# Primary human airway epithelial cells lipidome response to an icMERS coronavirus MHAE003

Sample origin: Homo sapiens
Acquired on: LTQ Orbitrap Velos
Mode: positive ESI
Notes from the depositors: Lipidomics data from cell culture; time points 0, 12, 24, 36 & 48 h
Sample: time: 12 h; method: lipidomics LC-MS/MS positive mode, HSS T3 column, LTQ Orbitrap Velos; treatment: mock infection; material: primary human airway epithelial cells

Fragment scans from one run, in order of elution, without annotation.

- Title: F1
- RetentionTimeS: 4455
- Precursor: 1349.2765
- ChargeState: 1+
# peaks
559.7031 : 0.13 | 738.0630 : 0.10 | 764.9709 : 0.13 | 1040.1154 : 0.13 | 1115.3905 : 0.16 |
1202.6852 : 0.10 | 1203.4170 : 0.15 | 1247.8647 : 0.10 | 1248.5837 : 0.14 | 1259.1825 : 0.12 |
1288.1112 : 0.24 | 1289.6975 : 0.32 | 1290.8307 : 0.22 | 1291.6659 : 0.29 | 1300.0089 : 0.10 |
1303.8978 : 0.16 | 1313.7429 : 0.16 | 1318.8466 : 0.17 | 1330.8784 : 0.88 | 1331.7753 : 1.00 |
1332.6364 : 0.10 | 1334.6830 : 0.15

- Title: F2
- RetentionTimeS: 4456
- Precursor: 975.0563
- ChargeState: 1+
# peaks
563.8353 : 0.04 | 590.9337 : 0.03 | 649.9174 : 0.06 | 651.8419 : 0.17 | 673.8239 : 0.02 |
675.7867 : 0.52 | 677.8455 : 0.14 | 689.8905 : 0.02 | 702.0859 : 0.03 | 703.8494 : 0.14 |
900.2643 : 0.05 | 912.3514 : 0.04 | 915.9902 : 0.02 | 917.0485 : 0.03 | 918.2661 : 0.03 |
920.1195 : 0.03 | 922.2927 : 0.21 | 939.0179 : 0.08 | 940.3009 : 0.79 | 956.4053 : 0.10 |
957.3143 : 0.40 | 958.3062 : 1.00

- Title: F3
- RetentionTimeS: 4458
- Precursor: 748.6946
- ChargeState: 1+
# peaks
106.9565 : 0.14 | 123.9649 : 0.16 | 184.0731 : 1.00 | 283.9728 : 0.13 | 308.2241 : 0.14 |
314.1590 : 0.16 | 358.7344 : 0.13 | 495.4547 : 0.13 | 530.8206 : 0.15 | 538.6232 : 0.14 |
578.9566 : 0.15 | 590.6242 : 0.15 | 688.6915 : 0.16

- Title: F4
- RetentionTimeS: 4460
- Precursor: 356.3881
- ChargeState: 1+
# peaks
202.2589 : 0.38 | 207.2297 : 0.58 | 215.2594 : 0.54 | 218.2731 : 0.61 | 226.2557 : 0.94 |
234.2396 : 0.22 | 244.0664 : 0.64 | 258.1915 : 0.96 | 263.2678 : 0.41 | 267.1245 : 0.30 |
268.3236 : 1.00 | 285.2739 : 0.95 | 297.2062 : 0.47 | 298.3369 : 0.66 | 303.6744 : 0.60 |
311.3780 : 0.35 | 314.3713 : 0.95 | 315.2414 : 0.81 | 340.2890 : 0.73

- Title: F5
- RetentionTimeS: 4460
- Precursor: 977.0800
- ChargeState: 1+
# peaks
563.9379 : 0.01 | 577.7170 : 0.02 | 677.9139 : 0.04 | 691.8909 : 0.02 | 703.9655 : 0.04 |
705.9736 : 0.03 | 917.1046 : 0.01 | 922.2047 : 0.02 | 924.4084 : 0.03 | 928.3207 : 0.02 |
941.3062 : 0.14 | 942.3285 : 0.12 | 957.8701 : 0.02 | 958.6677 : 0.10 | 959.3921 : 1.00 |
960.2847 : 0.09

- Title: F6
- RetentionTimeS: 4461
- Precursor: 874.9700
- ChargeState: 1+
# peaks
562.8482 : 0.11 | 575.8688 : 0.11 | 590.9044 : 0.11 | 603.8385 : 0.07 | 619.0244 : 0.12 |
689.8568 : 0.06 | 840.2578 : 0.06 | 856.2562 : 0.14 | 857.2899 : 0.90 | 858.2231 : 1.00

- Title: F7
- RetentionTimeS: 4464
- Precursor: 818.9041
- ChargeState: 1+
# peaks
184.2071 : 0.02 | 506.9058 : 0.03 | 534.8250 : 0.04 | 562.8705 : 0.05 | 633.6975 : 0.07 |
663.8132 : 0.04 | 758.9408 : 0.04 | 773.0806 : 0.04 | 783.0220 : 0.02 | 783.9790 : 0.03 |
801.0631 : 0.67 | 802.1378 : 1.00 | 803.0239 : 0.02

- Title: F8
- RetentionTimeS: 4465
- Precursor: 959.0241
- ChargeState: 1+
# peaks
538.9255 : 0.03 | 539.9658 : 0.01 | 867.2631 : 0.01 | 885.2882 : 0.01 | 886.3931 : 0.03 |
900.2996 : 0.02 | 904.2047 : 0.01 | 907.2693 : 0.14 | 924.6300 : 0.08 | 925.2964 : 1.00 |
925.9144 : 0.04 | 941.3406 : 0.04 | 942.3051 : 0.10 | 943.2925 : 0.34

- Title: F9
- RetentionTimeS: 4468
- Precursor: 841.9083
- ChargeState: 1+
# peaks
421.7043 : 0.06 | 477.7682 : 0.06 | 505.7614 : 0.08 | 547.8562 : 0.07 | 561.8121 : 0.07 |
575.9075 : 0.09 | 589.9354 : 0.09 | 603.8549 : 0.11 | 617.9055 : 0.07 | 632.0004 : 0.08 |
645.9583 : 0.11 | 659.9957 : 0.08 | 673.9849 : 0.13 | 687.9620 : 0.16 | 702.0530 : 0.11 |
716.1105 : 0.07 | 730.1234 : 0.12 | 758.1533 : 0.09 | 772.1327 : 0.12 | 786.2062 : 0.08 |
824.1582 : 1.00 | 825.0911 : 0.06

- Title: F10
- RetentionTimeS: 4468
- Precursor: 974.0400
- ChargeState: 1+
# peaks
323.3748 : 0.04 | 635.0535 : 0.03 | 648.8765 : 0.04 | 651.0145 : 0.07 | 662.0361 : 0.04 |
677.0268 : 0.04 | 705.0458 : 0.03 | 717.0684 : 0.04 | 718.0200 : 0.04 | 775.0869 : 0.03 |
914.4343 : 0.05 | 915.8741 : 0.05 | 918.3013 : 0.03 | 920.2595 : 0.03 | 921.2758 : 0.07 |
929.5280 : 0.03 | 938.4088 : 0.05 | 939.3401 : 0.54 | 955.3790 : 0.27 | 956.3528 : 0.51 |
957.2794 : 1.00 | 965.2410 : 0.03

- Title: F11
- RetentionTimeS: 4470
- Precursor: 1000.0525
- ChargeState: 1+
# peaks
93.1256 : 0.44 | 102.0984 : 0.50 | 107.9888 : 0.49 | 123.0513 : 0.43 | 130.0368 : 0.45 |
199.1507 : 0.42 | 284.2980 : 0.51 | 301.6708 : 0.48 | 305.9987 : 0.47 | 306.0185 : 0.46 |
400.4679 : 0.47 | 444.3928 : 0.48 | 529.8003 : 0.55 | 562.9735 : 0.47 | 577.6509 : 0.49 |
591.4140 : 0.51 | 707.1827 : 0.51 | 747.5212 : 0.71 | 846.7828 : 0.49 | 982.0798 : 1.00

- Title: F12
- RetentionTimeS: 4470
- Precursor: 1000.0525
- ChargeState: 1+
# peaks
604.0287 : 0.04 | 744.0907 : 0.04 | 869.7493 : 0.03 | 900.4344 : 0.03 | 922.3099 : 0.03 |
924.1678 : 0.05 | 938.4980 : 0.03 | 939.4753 : 0.06 | 940.3477 : 0.13 | 941.3007 : 0.05 |
942.4570 : 0.03 | 944.2126 : 0.03 | 956.2546 : 0.03 | 958.4110 : 0.05 | 964.4359 : 0.13 |
965.2795 : 0.07 | 968.4414 : 0.03 | 972.4841 : 0.04 | 981.5387 : 0.05 | 982.4009 : 1.00 |
983.4397 : 0.17 | 984.2821 : 0.04

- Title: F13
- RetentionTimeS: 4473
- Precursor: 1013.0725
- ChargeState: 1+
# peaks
106.9178 : 0.54 | 181.2220 : 0.54 | 181.8338 : 0.50 | 224.2154 : 0.48 | 245.7703 : 0.49 |
457.7610 : 0.48 | 490.8378 : 0.46 | 508.0660 : 0.43 | 601.0789 : 0.44 | 856.9558 : 1.00 |
996.2680 : 0.58

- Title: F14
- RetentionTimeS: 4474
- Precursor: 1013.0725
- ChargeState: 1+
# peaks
610.6144 : 0.03 | 658.9349 : 0.04 | 702.0729 : 0.04 | 702.7656 : 0.06 | 815.5343 : 0.04 |
824.9717 : 0.04 | 914.3489 : 0.05 | 929.4446 : 0.04 | 953.9723 : 0.06 | 956.4166 : 0.04 |
958.3125 : 0.10 | 966.3274 : 0.05 | 968.2180 : 0.06 | 969.2188 : 0.03 | 972.3683 : 0.05 |
978.4364 : 0.25 | 979.3572 : 0.16 | 981.8792 : 0.05 | 995.8136 : 0.10 | 996.4209 : 1.00 |
997.3074 : 0.43 | 1005.8718 : 0.04

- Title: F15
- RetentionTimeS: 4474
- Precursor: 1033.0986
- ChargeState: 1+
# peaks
90.9323 : 0.07 | 106.9133 : 0.09 | 109.1021 : 0.08 | 114.0743 : 0.06 | 115.0751 : 0.09 |
149.0594 : 0.06 | 161.0856 : 0.06 | 167.0827 : 0.08 | 184.0732 : 1.00 | 190.1887 : 0.06 |
361.1687 : 0.06 | 415.1387 : 0.07 | 455.5038 : 0.07 | 472.9259 : 0.07 | 537.2891 : 0.08 |
543.6706 : 0.07 | 590.0020 : 0.06 | 650.8055 : 0.06 | 695.6450 : 0.07 | 701.0073 : 0.06 |
856.9536 : 0.09 | 989.7144 : 0.08

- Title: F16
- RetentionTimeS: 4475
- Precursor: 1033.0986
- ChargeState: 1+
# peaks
649.8509 : 0.11 | 703.8901 : 0.10 | 706.0934 : 0.12 | 730.6597 : 0.12 | 731.8534 : 0.28 |
732.9249 : 0.17 | 733.9794 : 0.28 | 759.9979 : 0.15 | 761.5845 : 0.10 | 800.1453 : 0.17 |
945.3888 : 0.11 | 950.3790 : 0.11 | 970.5630 : 0.11 | 973.0417 : 0.21 | 980.4813 : 0.14 |
984.1301 : 0.17 | 997.4017 : 0.17 | 998.3936 : 0.23 | 1000.1630 : 1.00 | 1014.8385 : 0.33 |
1015.4707 : 0.78 | 1016.1610 : 0.42

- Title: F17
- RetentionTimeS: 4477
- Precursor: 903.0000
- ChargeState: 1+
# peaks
547.7609 : 0.07 | 564.8624 : 0.05 | 576.9340 : 0.03 | 577.8807 : 0.04 | 578.8658 : 0.04 |
589.9240 : 0.04 | 590.8859 : 0.06 | 594.9504 : 0.05 | 603.7903 : 0.39 | 605.9349 : 0.03 |
632.0232 : 0.03 | 650.9897 : 0.08 | 666.0483 : 0.09 | 667.0408 : 0.18 | 843.1913 : 0.04 |
844.1791 : 0.07 | 845.2357 : 0.15 | 867.1979 : 0.03 | 868.2614 : 0.06 | 884.2874 : 0.16 |
885.3518 : 0.76 | 886.2021 : 1.00

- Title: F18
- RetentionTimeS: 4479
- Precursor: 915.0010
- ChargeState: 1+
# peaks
575.8530 : 0.03 | 592.9164 : 0.05 | 648.9747 : 0.03 | 747.1412 : 0.03 | 789.1372 : 0.03 |
817.1080 : 0.05 | 831.2277 : 0.05 | 855.2443 : 0.07 | 856.2844 : 0.06 | 857.2070 : 0.11 |
858.1902 : 0.06 | 859.2523 : 0.07 | 872.2986 : 0.04 | 873.3413 : 0.10 | 879.1627 : 0.11 |
880.2122 : 0.40 | 881.2554 : 0.03 | 882.2712 : 0.03 | 883.3348 : 0.05 | 896.2954 : 0.18 |
897.2655 : 1.00 | 898.2561 : 0.59

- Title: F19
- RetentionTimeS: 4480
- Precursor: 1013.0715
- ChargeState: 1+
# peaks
629.8470 : 0.04 | 803.1710 : 0.04 | 897.6416 : 0.04 | 919.8783 : 0.04 | 927.6099 : 0.06 |
937.3948 : 0.04 | 953.0876 : 0.20 | 953.8776 : 0.04 | 955.4125 : 0.05 | 957.2094 : 0.22 |
959.5028 : 0.04 | 960.2935 : 0.04 | 967.4321 : 0.13 | 971.2958 : 0.05 | 977.3904 : 0.10 |
978.3795 : 0.18 | 981.2588 : 0.06 | 983.3678 : 0.05 | 995.3092 : 1.00 | 996.3574 : 0.28 |
1004.5492 : 0.06 | 1007.5808 : 0.04

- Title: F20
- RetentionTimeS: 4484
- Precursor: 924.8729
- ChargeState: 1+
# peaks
359.4443 : 0.04 | 525.7867 : 0.03 | 625.7645 : 0.13 | 629.7117 : 0.04 | 650.9871 : 0.04 |
651.8604 : 0.15 | 695.8975 : 0.04 | 806.9604 : 0.04 | 822.3142 : 0.05 | 823.1917 : 0.05 |
852.2670 : 0.04 | 865.0458 : 0.15 | 866.1383 : 0.08 | 867.1553 : 0.16 | 868.1602 : 0.05 |
879.0974 : 0.04 | 880.3132 : 0.04 | 881.3079 : 0.06 | 889.2996 : 0.04 | 906.3079 : 0.47 |
907.2570 : 1.00 | 908.1624 : 0.20

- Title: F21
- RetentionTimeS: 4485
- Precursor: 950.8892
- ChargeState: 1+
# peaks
369.4188 : 0.10 | 551.7252 : 0.12 | 580.8775 : 0.10 | 583.6893 : 0.08 | 625.7854 : 0.15 |
649.7662 : 0.10 | 651.7202 : 0.62 | 663.8135 : 0.10 | 677.9072 : 1.00 | 691.9480 : 0.14 |
834.2712 : 0.17 | 866.1445 : 0.15 | 890.6378 : 0.14 | 891.7019 : 0.17 | 894.1611 : 0.08 |
895.4144 : 0.10 | 905.2150 : 0.11 | 922.2830 : 0.21 | 923.1852 : 0.16 | 932.2922 : 0.50 |
933.2998 : 0.92 | 934.3131 : 0.19

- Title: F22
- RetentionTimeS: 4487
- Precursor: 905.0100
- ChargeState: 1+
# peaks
95.1333 : 0.40 | 97.1016 : 0.61 | 184.0738 : 0.85 | 187.8523 : 0.47 | 300.3307 : 0.48 |
305.8188 : 0.35 | 339.1078 : 0.47 | 573.1459 : 0.34 | 577.6503 : 0.61 | 591.6594 : 0.93 |
595.6562 : 0.78 | 603.5174 : 0.49 | 605.5613 : 0.64 | 634.2396 : 0.38 | 648.5768 : 1.00 |
846.4461 : 0.39 | 846.5215 : 0.38

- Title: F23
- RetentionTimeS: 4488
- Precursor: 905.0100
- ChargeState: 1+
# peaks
548.6825 : 0.03 | 576.8014 : 0.03 | 577.8659 : 0.05 | 582.2528 : 0.02 | 595.8881 : 0.03 |
603.8346 : 0.05 | 604.8760 : 0.06 | 605.8777 : 0.15 | 621.0380 : 0.04 | 631.8676 : 0.03 |
647.8314 : 0.09 | 648.8838 : 0.13 | 649.8400 : 0.03 | 842.2003 : 0.05 | 844.8553 : 0.07 |
845.9917 : 0.04 | 847.2209 : 0.05 | 869.5013 : 0.03 | 886.5159 : 0.21 | 887.5072 : 0.58 |
888.2473 : 1.00 | 889.0303 : 0.03

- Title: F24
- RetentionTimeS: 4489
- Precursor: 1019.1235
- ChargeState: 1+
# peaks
551.7252 : 0.07 | 579.7817 : 0.07 | 605.7617 : 0.03 | 607.7487 : 0.09 | 633.8790 : 0.03 |
661.8480 : 0.03 | 664.0076 : 0.01 | 689.9446 : 0.04 | 691.8638 : 0.03 | 717.8718 : 0.15 |
720.9807 : 0.01 | 746.0242 : 0.17 | 956.4294 : 0.01 | 958.9358 : 0.02 | 964.1870 : 0.05 |
966.3846 : 0.01 | 970.3651 : 0.03 | 982.7694 : 0.02 | 983.5428 : 0.05 | 984.2891 : 0.07 |
1001.3304 : 1.00 | 1002.3413 : 0.08

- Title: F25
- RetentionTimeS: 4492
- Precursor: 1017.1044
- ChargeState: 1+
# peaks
605.8485 : 0.06 | 690.9033 : 0.06 | 697.6956 : 0.04 | 717.1289 : 0.04 | 718.1049 : 0.09 |
757.7819 : 0.06 | 761.0616 : 0.04 | 939.1681 : 0.05 | 941.4021 : 0.09 | 943.5431 : 0.06 |
954.2875 : 0.04 | 957.3585 : 0.11 | 959.2118 : 0.05 | 961.3704 : 0.11 | 962.2494 : 0.05 |
964.4602 : 0.10 | 969.5394 : 0.05 | 975.1746 : 0.04 | 982.4684 : 0.53 | 989.2969 : 0.05 |
999.4247 : 1.00 | 1000.4124 : 0.55

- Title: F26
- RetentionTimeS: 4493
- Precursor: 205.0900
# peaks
104.2450 : 0.33 | 105.2401 : 0.11 | 107.2382 : 0.08 | 120.6238 : 0.08 | 130.9716 : 0.15 |
146.2567 : 0.08 | 147.2205 : 0.09 | 149.2293 : 1.00 | 149.9564 : 0.16 | 159.3516 : 0.13 |
161.3227 : 0.30 | 162.2819 : 0.06 | 163.2682 : 1.00 | 169.3492 : 0.21 | 170.4828 : 0.16 |
177.3042 : 0.06 | 187.1088 : 0.22 | 188.3560 : 0.22

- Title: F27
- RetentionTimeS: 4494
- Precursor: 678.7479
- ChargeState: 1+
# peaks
273.1344 : 0.17 | 301.1393 : 0.19 | 422.6927 : 0.06 | 436.6575 : 0.19 | 440.6547 : 0.07 |
464.7500 : 0.06 | 478.7223 : 0.14 | 482.7597 : 0.06 | 506.7764 : 0.10 | 520.8435 : 0.15 |
524.8210 : 0.13 | 548.8082 : 0.18 | 590.8306 : 0.26 | 604.8548 : 0.05 | 618.8361 : 0.07 |
620.7634 : 0.06 | 622.9432 : 0.22 | 632.9940 : 0.07 | 635.0030 : 0.06 | 660.1039 : 0.12 |
660.9598 : 1.00 | 661.7752 : 0.76

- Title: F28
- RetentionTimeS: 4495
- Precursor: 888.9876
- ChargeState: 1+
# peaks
576.9342 : 0.09 | 577.9331 : 0.04 | 590.9180 : 0.05 | 594.9520 : 0.04 | 632.8669 : 0.04 |
828.9547 : 0.04 | 871.1821 : 0.64 | 872.2253 : 1.00

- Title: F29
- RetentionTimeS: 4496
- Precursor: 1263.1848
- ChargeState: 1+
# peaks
279.3182 : 0.04 | 463.0728 : 0.06 | 463.6880 : 0.05 | 484.5111 : 0.04 | 559.7411 : 0.04 |
599.8069 : 0.06 | 627.8813 : 0.11 | 651.8044 : 0.04 | 668.7700 : 0.05 | 697.0410 : 0.04 |
918.1732 : 0.04 | 1091.2699 : 0.08 | 1162.3126 : 0.05 | 1191.7705 : 0.05 | 1204.8093 : 0.13 |
1205.5969 : 0.04 | 1208.7506 : 0.05 | 1228.7625 : 0.07 | 1245.7096 : 0.23 | 1246.6606 : 0.40 |
1247.6263 : 1.00 | 1248.6455 : 0.04

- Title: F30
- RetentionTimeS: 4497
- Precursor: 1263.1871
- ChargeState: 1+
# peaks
423.6870 : 0.05 | 435.6821 : 0.05 | 437.6831 : 0.05 | 531.8309 : 0.05 | 599.7144 : 0.05 |
622.9141 : 0.07 | 681.9192 : 0.05 | 685.9476 : 0.05 | 688.0040 : 0.05 | 728.0926 : 0.04 |
818.1157 : 0.07 | 821.9783 : 0.06 | 858.3417 : 0.07 | 872.0620 : 0.05 | 886.1189 : 0.13 |
954.3376 : 0.05 | 981.0267 : 0.05 | 1022.2643 : 0.08 | 1090.4102 : 0.06 | 1245.6361 : 0.21 |
1246.5288 : 1.00 | 1247.1991 : 0.06

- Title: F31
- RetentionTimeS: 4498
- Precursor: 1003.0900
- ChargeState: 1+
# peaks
703.8978 : 0.07 | 747.1442 : 0.03 | 763.6508 : 0.03 | 845.1520 : 0.03 | 905.3937 : 0.04 |
914.0205 : 0.04 | 926.2042 : 0.05 | 929.4618 : 0.11 | 931.3937 : 0.03 | 941.1161 : 0.03 |
943.2440 : 0.07 | 944.0398 : 0.13 | 947.3824 : 0.09 | 950.3214 : 0.11 | 956.5624 : 0.04 |
967.3961 : 0.14 | 968.4507 : 1.00 | 971.4188 : 0.04 | 973.5177 : 0.05 | 985.2803 : 0.63 |
986.4368 : 0.92 | 987.3324 : 0.05

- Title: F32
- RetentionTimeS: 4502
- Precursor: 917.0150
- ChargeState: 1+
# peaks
211.2177 : 0.02 | 537.8116 : 0.02 | 578.8673 : 0.02 | 592.8633 : 0.02 | 594.8356 : 0.05 |
617.9161 : 0.02 | 619.9078 : 0.02 | 633.1047 : 0.03 | 649.1149 : 0.02 | 818.2168 : 0.03 |
857.0413 : 0.05 | 858.2531 : 0.03 | 859.2456 : 0.05 | 861.3217 : 0.02 | 873.3210 : 0.02 |
881.2523 : 0.05 | 882.2606 : 0.12 | 885.4213 : 0.02 | 898.4087 : 0.15 | 899.3778 : 0.63 |
900.2744 : 1.00 | 901.1855 : 0.02

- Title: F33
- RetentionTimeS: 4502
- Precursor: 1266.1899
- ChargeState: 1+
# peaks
327.2737 : 0.11 | 667.0336 : 0.14 | 672.0996 : 0.11 | 683.2744 : 0.16 | 716.4142 : 0.10 |
915.2917 : 0.10 | 1012.0439 : 0.12 | 1040.5267 : 0.11 | 1081.3601 : 0.10 | 1094.3927 : 0.18 |
1124.4803 : 0.14 | 1133.1985 : 0.18 | 1161.7144 : 0.15 | 1162.6423 : 0.11 | 1206.6693 : 0.48 |
1208.4771 : 0.28 | 1230.5841 : 0.23 | 1236.2659 : 0.11 | 1248.0284 : 0.59 | 1248.7146 : 0.68 |
1249.5106 : 1.00 | 1261.6859 : 0.12

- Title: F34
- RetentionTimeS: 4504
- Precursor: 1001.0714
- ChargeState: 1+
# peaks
538.8271 : 0.04 | 539.8387 : 0.02 | 750.1599 : 0.02 | 833.9901 : 0.02 | 890.2443 : 0.02 |
909.3691 : 0.01 | 928.4178 : 0.10 | 942.3274 : 0.03 | 944.3787 : 0.01 | 945.3578 : 0.02 |
946.2446 : 0.01 | 949.1599 : 0.07 | 955.3928 : 0.04 | 956.2714 : 0.02 | 966.1721 : 0.06 |
967.3199 : 1.00 | 968.1324 : 0.02 | 972.4484 : 0.02 | 984.2458 : 0.28 | 985.3951 : 0.30 |
986.1948 : 0.02 | 986.9105 : 0.01

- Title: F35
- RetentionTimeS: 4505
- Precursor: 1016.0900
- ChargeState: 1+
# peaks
424.0096 : 0.05 | 511.8494 : 0.05 | 635.8472 : 0.05 | 690.9856 : 0.08 | 834.5522 : 0.06 |
858.1604 : 0.05 | 861.3381 : 0.05 | 895.6808 : 0.12 | 904.3457 : 0.05 | 914.7275 : 0.05 |
942.4563 : 0.08 | 954.1693 : 0.06 | 956.1893 : 0.20 | 960.3163 : 0.17 | 963.3331 : 0.09 |
972.2780 : 0.12 | 980.3378 : 0.16 | 981.4119 : 0.50 | 986.1985 : 0.11 | 998.3235 : 1.00 |
999.4342 : 0.51 | 1008.3522 : 0.08

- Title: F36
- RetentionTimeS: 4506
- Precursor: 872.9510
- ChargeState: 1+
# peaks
95.0859 : 0.03 | 106.9192 : 0.02 | 109.1021 : 0.03 | 123.1169 : 0.02 | 140.0661 : 0.02 |
184.0731 : 0.69 | 228.7834 : 0.02 | 249.2219 : 0.02 | 272.0451 : 0.02 | 337.9635 : 0.02 |
340.3595 : 0.04 | 428.2246 : 0.02 | 548.7764 : 0.02 | 555.9045 : 0.02 | 840.0377 : 0.02 |
872.9500 : 1.00

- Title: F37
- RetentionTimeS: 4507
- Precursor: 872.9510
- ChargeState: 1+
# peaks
184.1783 : 0.09 | 548.8463 : 0.03 | 562.8900 : 0.04 | 602.0768 : 0.06 | 603.8806 : 0.07 |
604.8695 : 0.03 | 636.9526 : 0.22 | 662.9872 : 0.04 | 674.8807 : 0.04 | 687.9501 : 0.32 |
719.2119 : 0.04 | 754.7876 : 0.04 | 787.6458 : 0.05 | 813.0757 : 0.04 | 815.1721 : 0.07 |
828.3071 : 0.04 | 837.4706 : 0.06 | 838.3248 : 0.20 | 843.3074 : 0.04 | 854.2123 : 0.06 |
855.2367 : 0.87 | 856.2080 : 1.00

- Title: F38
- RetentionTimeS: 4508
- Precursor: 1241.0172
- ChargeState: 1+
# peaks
357.3444 : 0.11 | 486.9355 : 0.10 | 619.8123 : 0.11 | 636.9653 : 0.12 | 680.5809 : 0.09 |
681.7572 : 0.18 | 719.8932 : 0.10 | 917.5681 : 0.08 | 989.2256 : 0.09 | 1002.0627 : 0.12 |
1008.2723 : 0.17 | 1095.2252 : 0.09 | 1113.4529 : 0.11 | 1114.4828 : 0.08 | 1133.9917 : 0.10 |
1182.5272 : 0.13 | 1184.5360 : 0.09 | 1186.3368 : 0.09 | 1206.5739 : 0.24 | 1210.6224 : 0.10 |
1224.0692 : 0.95 | 1224.7866 : 1.00

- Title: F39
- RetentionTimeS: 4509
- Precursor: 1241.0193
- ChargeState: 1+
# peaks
648.9609 : 0.04 | 680.7195 : 0.10 | 694.9423 : 0.03 | 767.0411 : 0.03 | 777.5507 : 0.05 |
981.4780 : 0.04 | 1010.5553 : 0.06 | 1094.9523 : 0.04 | 1096.5605 : 0.04 | 1105.5664 : 0.04 |
1107.5315 : 0.04 | 1123.2607 : 0.04 | 1180.7489 : 0.13 | 1181.6025 : 0.09 | 1182.6665 : 0.04 |
1197.6984 : 0.05 | 1199.6025 : 0.04 | 1205.8237 : 0.07 | 1211.6331 : 0.05 | 1222.8226 : 0.46 |
1223.6282 : 1.00 | 1232.6064 : 0.08

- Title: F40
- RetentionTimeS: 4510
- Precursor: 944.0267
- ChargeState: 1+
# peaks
605.7789 : 0.04 | 620.9731 : 0.05 | 621.9576 : 0.04 | 631.8170 : 0.04 | 677.2513 : 0.03 |
691.8795 : 0.03 | 856.3165 : 0.03 | 884.2001 : 0.10 | 885.2382 : 0.08 | 886.2186 : 0.25 |
888.1335 : 0.03 | 894.1361 : 0.05 | 899.2782 : 0.03 | 900.3232 : 0.05 | 901.2917 : 0.05 |
902.1605 : 0.05 | 908.2572 : 0.15 | 909.2853 : 0.16 | 912.1992 : 0.03 | 925.3585 : 0.18 |
926.2852 : 1.00 | 927.3932 : 0.56

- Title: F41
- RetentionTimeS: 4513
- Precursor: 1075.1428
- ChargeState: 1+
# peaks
911.4132 : 0.09 | 987.1580 : 0.10 | 992.4315 : 0.09 | 998.2592 : 0.43 | 1010.4707 : 0.19 |
1012.4778 : 0.11 | 1015.1122 : 0.06 | 1015.9490 : 0.10 | 1019.2913 : 0.14 | 1022.4664 : 0.07 |
1026.4271 : 0.06 | 1028.1786 : 1.00 | 1028.9182 : 0.07 | 1030.8643 : 0.07 | 1032.9810 : 0.07 |
1033.6265 : 0.05 | 1039.2899 : 0.10 | 1040.4744 : 0.20 | 1044.8694 : 0.06 | 1056.6913 : 0.08 |
1057.3639 : 0.55 | 1058.1063 : 0.19

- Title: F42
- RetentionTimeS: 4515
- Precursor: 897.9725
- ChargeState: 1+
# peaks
533.8147 : 0.07 | 575.9684 : 0.08 | 589.9165 : 0.07 | 603.8748 : 0.10 | 617.8892 : 0.08 |
645.9947 : 0.09 | 659.9785 : 0.08 | 673.9534 : 0.10 | 688.0299 : 0.08 | 702.0715 : 0.10 |
716.0480 : 0.12 | 730.0446 : 0.13 | 744.0667 : 0.09 | 758.1974 : 0.10 | 772.0408 : 0.10 |
800.0671 : 0.13 | 814.1578 : 0.16 | 828.2375 : 0.11 | 840.2109 : 0.07 | 842.0797 : 0.14 |
880.2378 : 1.00 | 881.0127 : 0.10

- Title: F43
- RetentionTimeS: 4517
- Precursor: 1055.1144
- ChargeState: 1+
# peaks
257.2873 : 0.03 | 742.9709 : 0.04 | 803.8214 : 0.12 | 814.2115 : 0.03 | 901.2791 : 0.04 |
936.5912 : 0.04 | 958.2441 : 0.03 | 980.3907 : 0.03 | 982.4409 : 0.08 | 995.6794 : 0.07 |
996.3234 : 0.09 | 997.3845 : 0.06 | 998.4933 : 0.05 | 1000.3279 : 0.07 | 1009.8969 : 0.05 |
1020.3563 : 0.11 | 1021.4447 : 0.11 | 1022.4208 : 0.08 | 1026.5471 : 0.06 | 1028.4591 : 0.04 |
1038.2308 : 1.00 | 1039.4288 : 0.29

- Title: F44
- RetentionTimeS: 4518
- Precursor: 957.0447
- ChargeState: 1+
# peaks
620.8670 : 0.06 | 673.9049 : 0.08 | 675.9388 : 0.05 | 701.9796 : 0.04 | 859.2874 : 0.07 |
873.1870 : 0.05 | 897.1449 : 0.07 | 898.2471 : 0.07 | 899.2789 : 0.16 | 900.2130 : 0.06 |
901.3419 : 0.10 | 911.2336 : 0.04 | 914.2982 : 0.05 | 915.3597 : 0.08 | 920.4736 : 0.04 |
921.3494 : 0.11 | 922.2706 : 0.37 | 924.2870 : 0.04 | 925.3905 : 0.05 | 938.2793 : 0.18 |
939.2808 : 1.00 | 940.2632 : 0.76

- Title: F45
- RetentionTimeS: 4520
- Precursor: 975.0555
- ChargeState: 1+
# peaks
201.1639 : 0.04 | 652.7638 : 0.01 | 779.2744 : 0.01 | 789.5563 : 0.01 | 790.6213 : 0.01 |
859.4427 : 0.01 | 902.5721 : 0.01 | 905.5822 : 0.01 | 906.4064 : 0.01 | 913.2551 : 0.02 |
915.7692 : 0.02 | 916.9719 : 0.05 | 917.9482 : 0.02 | 920.2944 : 0.02 | 923.2651 : 0.03 |
941.4027 : 0.06 | 948.5312 : 0.01 | 957.3668 : 0.04 | 958.3203 : 0.18 | 959.3260 : 1.00 |
960.3834 : 0.03

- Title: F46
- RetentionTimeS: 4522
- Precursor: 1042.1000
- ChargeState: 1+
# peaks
464.6685 : 0.03 | 660.0438 : 0.02 | 716.9659 : 0.05 | 774.1055 : 0.02 | 789.9641 : 0.06 |
829.1636 : 0.03 | 940.4613 : 0.03 | 954.2341 : 0.03 | 966.3759 : 0.03 | 967.7483 : 0.04 |
968.3971 : 0.02 | 982.3220 : 0.07 | 983.8265 : 0.03 | 984.5737 : 0.05 | 986.4537 : 0.04 |
997.5612 : 0.03 | 1000.4127 : 0.07 | 1006.4192 : 0.20 | 1007.4421 : 0.03 | 1023.7383 : 0.07 |
1024.4824 : 1.00 | 1025.5870 : 0.08

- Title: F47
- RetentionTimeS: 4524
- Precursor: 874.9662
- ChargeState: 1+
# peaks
575.7538 : 0.04 | 577.8690 : 0.03 | 603.8279 : 0.04 | 618.9916 : 0.05 | 689.9084 : 0.10 |
787.1576 : 0.03 | 815.5430 : 0.04 | 816.9578 : 0.05 | 829.1984 : 0.03 | 856.2930 : 0.07 |
857.2089 : 0.53 | 858.2080 : 1.00

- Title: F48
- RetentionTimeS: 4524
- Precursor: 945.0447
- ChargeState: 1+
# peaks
211.1723 : 0.01 | 239.1532 : 0.01 | 370.4537 : 0.04 | 590.9001 : 0.02 | 617.2473 : 0.01 |
634.0751 : 0.02 | 677.8732 : 0.01 | 825.0444 : 0.01 | 860.7910 : 0.01 | 885.3805 : 0.03 |
886.2200 : 0.03 | 887.1365 : 0.02 | 888.1112 : 0.02 | 900.4957 : 0.01 | 910.1069 : 0.02 |
911.1432 : 0.02 | 927.3778 : 0.12 | 928.3876 : 0.42 | 929.2477 : 1.00 | 930.1050 : 0.01

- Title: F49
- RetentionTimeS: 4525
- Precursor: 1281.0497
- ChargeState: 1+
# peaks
694.9203 : 0.63 | 722.9867 : 0.15 | 781.2017 : 0.10 | 1025.9806 : 0.11 | 1027.1566 : 0.15 |
1028.0389 : 0.13 | 1029.1248 : 0.24 | 1046.2979 : 0.13 | 1047.1847 : 0.10 | 1163.5599 : 0.11 |
1193.4728 : 0.15 | 1220.4360 : 0.16 | 1221.7284 : 0.24 | 1222.7758 : 0.10 | 1233.4473 : 0.09 |
1235.7441 : 0.12 | 1238.7260 : 0.12 | 1245.7336 : 0.13 | 1262.6768 : 0.54 | 1263.6790 : 1.00 |
1264.4065 : 0.15 | 1279.3844 : 0.19

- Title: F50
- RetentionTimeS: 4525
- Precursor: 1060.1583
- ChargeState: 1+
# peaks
96.1340 : 0.09 | 97.0809 : 0.10 | 116.0398 : 0.12 | 167.0853 : 0.11 | 184.0730 : 1.00 |
185.0779 : 0.11 | 231.1649 : 0.09 | 281.7649 : 0.12 | 343.8997 : 0.11 | 480.1581 : 0.11 |
503.7143 : 0.10 | 528.3014 : 0.13 | 534.6581 : 0.11 | 763.1682 : 0.12 | 843.7653 : 0.12

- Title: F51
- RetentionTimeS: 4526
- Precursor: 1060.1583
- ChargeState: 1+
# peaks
647.8570 : 0.01 | 833.2124 : 0.02 | 847.8838 : 0.02 | 929.3125 : 0.01 | 976.3206 : 0.02 |
1001.1118 : 0.02 | 1002.1610 : 0.03 | 1003.3960 : 0.01 | 1005.3511 : 0.02 | 1006.3654 : 0.03 |
1008.3906 : 0.02 | 1012.4255 : 0.03 | 1025.4280 : 0.10 | 1026.5009 : 0.08 | 1033.3666 : 0.01 |
1041.6151 : 0.01 | 1042.7598 : 0.08 | 1043.4725 : 1.00 | 1044.4265 : 0.04 | 1056.0363 : 0.01

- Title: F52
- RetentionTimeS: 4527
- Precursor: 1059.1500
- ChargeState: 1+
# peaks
104.1071 : 0.05 | 106.9127 : 0.04 | 184.0733 : 1.00 | 217.1229 : 0.08 | 335.4143 : 0.03 |
474.4452 : 0.04 | 505.0320 : 0.04 | 576.3743 : 0.03 | 650.5480 : 0.04 | 661.1653 : 0.04 |
1057.1183 : 0.04

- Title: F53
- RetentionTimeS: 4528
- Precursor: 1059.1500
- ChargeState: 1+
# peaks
512.7208 : 0.08 | 607.7399 : 0.06 | 757.9993 : 0.07 | 786.3180 : 0.07 | 806.6658 : 0.10 |
807.9824 : 0.13 | 885.2689 : 0.10 | 955.4562 : 0.07 | 972.3954 : 0.08 | 983.7850 : 0.15 |
999.0680 : 0.11 | 1000.2111 : 0.08 | 1001.3694 : 0.08 | 1004.1853 : 0.08 | 1006.4664 : 0.16 |
1013.5284 : 0.06 | 1023.4349 : 0.25 | 1024.4800 : 0.55 | 1040.7998 : 0.14 | 1041.5237 : 1.00 |
1042.4911 : 0.90 | 1043.3928 : 0.07

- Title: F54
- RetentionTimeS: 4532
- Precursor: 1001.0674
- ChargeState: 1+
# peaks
492.2267 : 0.04 | 495.9298 : 0.06 | 594.9474 : 0.03 | 623.0416 : 0.24 | 663.0426 : 0.04 |
679.1736 : 0.04 | 815.6465 : 0.04 | 927.3562 : 0.12 | 940.5463 : 0.07 | 941.6180 : 0.15 |
942.3547 : 0.09 | 943.2924 : 0.07 | 948.3474 : 0.11 | 955.3340 : 0.06 | 958.8335 : 0.07 |
965.5958 : 0.21 | 966.3862 : 0.78 | 969.3369 : 0.09 | 983.2908 : 1.00 | 984.3951 : 0.83 |
985.1630 : 0.04 | 993.0134 : 0.03

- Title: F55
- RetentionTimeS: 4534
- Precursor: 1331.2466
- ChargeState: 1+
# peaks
416.6548 : 0.04 | 598.0389 : 0.04 | 613.7503 : 0.05 | 627.9157 : 0.05 | 653.9308 : 0.05 |
666.0647 : 0.04 | 667.1479 : 0.06 | 736.8586 : 0.05 | 850.5538 : 0.05 | 887.3102 : 0.05 |
893.2535 : 0.04 | 955.2477 : 0.05 | 960.1638 : 0.05 | 1111.4960 : 0.04 | 1163.6951 : 0.04 |
1233.6006 : 0.07 | 1272.7328 : 0.12 | 1274.6326 : 0.05 | 1296.7616 : 0.05 | 1313.9545 : 0.09 |
1314.7026 : 0.12 | 1315.5675 : 1.00

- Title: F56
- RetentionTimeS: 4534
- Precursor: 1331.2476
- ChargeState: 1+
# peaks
463.7890 : 0.04 | 477.5131 : 0.03 | 613.8965 : 0.04 | 653.7557 : 0.04 | 665.0287 : 0.04 |
666.0732 : 0.20 | 667.0228 : 0.05 | 679.7311 : 0.04 | 681.9109 : 0.05 | 687.9261 : 0.03 |
696.0082 : 0.04 | 738.0532 : 0.03 | 818.1162 : 0.06 | 968.2672 : 0.05 | 1022.2314 : 0.04 |
1090.3945 : 0.05 | 1122.5549 : 0.03 | 1158.5482 : 0.06 | 1218.5754 : 0.04 | 1273.7451 : 0.07 |
1313.9171 : 0.21 | 1314.5986 : 1.00

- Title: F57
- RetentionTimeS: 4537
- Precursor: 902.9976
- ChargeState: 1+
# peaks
590.9092 : 0.18 | 591.9296 : 0.04 | 603.8281 : 0.08 | 647.1093 : 0.09 | 648.0930 : 0.04 |
885.3563 : 0.47 | 886.2910 : 1.00

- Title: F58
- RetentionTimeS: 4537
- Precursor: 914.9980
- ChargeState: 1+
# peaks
97.1013 : 0.49 | 97.8913 : 0.46 | 109.1009 : 1.00 | 111.1176 : 0.65 | 123.1170 : 0.61 |
172.9913 : 0.46 | 225.2379 : 0.43 | 262.7323 : 0.44 | 298.9781 : 0.52 | 305.9164 : 0.48 |
327.8492 : 0.48 | 520.9208 : 0.49 | 549.0324 : 0.45 | 568.5886 : 0.44 | 644.9301 : 0.46 |
767.9468 : 0.61 | 860.3303 : 0.63 | 909.2585 : 0.55

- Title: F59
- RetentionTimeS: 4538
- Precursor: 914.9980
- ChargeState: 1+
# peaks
589.9553 : 0.03 | 831.0819 : 0.04 | 857.0146 : 0.05 | 871.2314 : 0.03 | 879.2212 : 0.06 |
880.2605 : 0.15 | 896.3551 : 0.09 | 897.2433 : 0.51 | 898.3206 : 1.00

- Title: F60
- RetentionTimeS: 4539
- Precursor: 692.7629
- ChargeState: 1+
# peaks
412.6657 : 0.07 | 454.7327 : 0.15 | 492.8097 : 0.06 | 496.7818 : 0.10 | 538.8301 : 0.35 |
675.0296 : 1.00 | 676.0330 : 0.67
